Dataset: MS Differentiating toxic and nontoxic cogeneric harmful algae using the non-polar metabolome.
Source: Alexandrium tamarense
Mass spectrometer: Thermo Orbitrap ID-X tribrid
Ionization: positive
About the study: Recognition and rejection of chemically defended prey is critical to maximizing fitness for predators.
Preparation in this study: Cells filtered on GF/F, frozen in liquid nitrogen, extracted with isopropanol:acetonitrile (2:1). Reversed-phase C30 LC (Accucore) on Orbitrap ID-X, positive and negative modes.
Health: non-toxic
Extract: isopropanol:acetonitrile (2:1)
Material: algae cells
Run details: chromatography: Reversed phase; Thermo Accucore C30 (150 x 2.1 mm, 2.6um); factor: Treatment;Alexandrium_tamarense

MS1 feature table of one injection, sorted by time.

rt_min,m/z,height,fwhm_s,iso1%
2.32,321.242,2.8e5,3,-
2.33,628.500,2.4e6,3,37
2.33,898.604,2.1e6,3,-
2.33,838.547,1.7e6,3,57
2.33,908.625,1.1e6,3,48
2.33,872.589,1.0e6,2,67
2.33,890.599,7.2e5,3,70
2.33,354.337,6.4e5,8,-
2.33,537.375,6.3e5,4,61
2.33,868.594,4.9e5,3,35
2.33,942.630,4.9e5,10,68
2.33,1012.691,4.7e5,3,32
2.33,997.550,4.3e5,4,56
2.33,619.502,3.2e5,5,-
2.33,633.455,3.0e5,3,-
2.34,584.473,2.8e6,3,35
2.34,629.347,2.4e6,3,46
2.34,624.447,1.0e6,3,46
2.34,776.510,1.0e6,3,53
2.34,790.525,6.8e5,3,46
2.34,515.362,5.0e5,3,66
2.34,968.665,4.9e5,5,46
2.34,884.531,3.2e5,6,-
2.35,400.426,1.1e6,3,32
2.35,734.463,9.0e5,3,44
2.35,728.510,7.2e5,3,-
2.35,335.303,6.0e5,3,-
2.35,932.623,5.8e5,3,41
2.35,776.531,4.1e5,3,39
2.35,589.429,4.1e5,2,-
2.35,711.387,3.1e5,4,-
2.35,734.521,2.8e5,3,-
2.36,414.442,6.6e5,3,22
2.36,545.403,5.1e5,4,-
2.37,406.217,2.3e6,9,-
2.37,966.703,2.1e6,3,62
2.37,431.384,1.5e6,6,-
2.37,836.586,7.9e5,3,47
2.37,980.719,7.8e5,3,89
2.37,880.613,5.4e5,4,85
2.37,950.699,4.1e5,3,-
2.37,807.556,4.1e5,3,-
2.37,1239.843,3.9e5,3,48
2.37,1260.011,3.7e5,2,-
2.37,906.672,3.7e5,2,63
2.37,429.405,3.5e5,3,-
2.37,693.735,3.5e5,2,-
2.38,720.505,1.2e6,3,39
2.38,792.560,7.3e5,4,-
2.38,862.646,4.8e5,3,-
2.38,748.534,3.8e5,7,50
2.38,758.563,3.8e5,3,-
2.38,917.554,3.6e5,3,-
2.38,861.590,3.4e5,8,-
2.39,748.407,2.7e6,3,32
2.39,714.605,6.9e5,3,50
2.39,800.516,5.7e5,3,68
2.39,850.604,5.4e5,4,63
2.39,714.536,4.3e5,2,-
2.39,668.473,4.0e5,4,47
2.39,753.362,3.3e5,3,-
2.39,570.379,3.2e5,3,-
2.39,954.630,3.0e5,6,-
2.40,452.395,2.4e6,3,22
2.40,924.620,1.9e6,3,62
2.40,848.588,1.2e6,5,52
2.40,313.274,1.1e6,2,-
2.40,501.376,9.1e5,3,39
2.40,844.521,7.3e5,5,49
2.40,563.265,5.8e5,4,46
2.40,670.510,5.0e5,3,-
2.40,376.319,4.5e5,8,-
2.40,415.237,3.6e5,5,-
2.40,818.620,3.5e5,4,77
2.40,794.578,3.3e5,3,47
2.40,1359.073,3.2e5,2,-
2.40,723.524,3.0e5,2,-
2.40,575.334,3.0e5,2,-
2.40,374.307,2.3e6,2,19
2.40,457.350,2.0e6,3,33
2.40,683.544,1.3e6,3,44
2.40,846.573,1.3e6,8,63
2.40,1360.070,8.1e5,3,83
2.40,820.482,6.0e5,3,-
2.40,798.536,5.7e5,3,52
2.40,340.394,5.2e5,4,-
2.40,798.500,5.1e5,2,-
2.40,831.493,4.8e5,4,50
2.40,725.514,4.0e5,4,-
2.40,722.520,3.9e5,3,-
2.40,731.595,3.4e5,3,-
2.40,1029.792,3.3e5,4,-
2.40,819.497,3.3e5,3,-
2.40,940.615,3.1e5,4,-
2.40,775.471,2.9e5,2,-
2.41,703.588,2.3e6,3,-
2.41,427.195,1.9e6,3,29
2.41,674.463,1.8e6,3,59
2.41,406.329,1.7e6,6,26
2.41,331.284,1.6e6,4,28
